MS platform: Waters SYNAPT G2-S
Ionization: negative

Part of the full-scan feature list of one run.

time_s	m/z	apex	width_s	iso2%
22	167.919	3.7e2	20	-
31	339.861	3.6e2	20	-
46	230.957	4.6e2	32	-
51	243.062	7.5e2	25	-
51	242.031	7.0e2	13	-
51	347.063	6.0e2	29	-
59	468.873	9.5e2	16	-
59	151.887	8.8e2	16	-
59	152.895	8.4e2	16	-
59	258.991	7.9e2	25	-
59	316.955	7.2e2	33	-
59	251.903	7.1e2	12	-
59	393.061	6.8e2	36	-
59	405.005	6.5e2	25	-
59	375.972	6.1e2	12	-
59	319.889	5.1e2	16	-
63	340.067	9.1e2	24	-
63	426.987	7.4e2	20	-
63	441.942	5.9e2	16	-
63	417.945	5.3e2	28	-
63	663.002	5.0e2	20	-
63	155.951	4.1e2	15	-
63	245.947	3.8e2	45	-
63	275.900	3.6e2	20	-
63	370.905	3.4e2	23	-
66	338.088	9.0e2	20	-
66	248.968	8.8e2	28	-
66	343.028	8.7e2	32	-
66	415.042	8.6e2	33	-
66	280.989	8.2e2	36	-
66	289.936	5.8e2	23	-
66	180.912	5.2e2	72	-
66	365.009	4.9e2	25	-
66	160.061	3.8e2	24	-
66	609.029	3.4e2	16	-
66	284.087	2.6e2	20	-
71	196.886	3.8e2	33	-
74	301.054	8.1e2	33	-
74	345.043	7.9e2	21	-
74	242.998	2.0e2	36	-
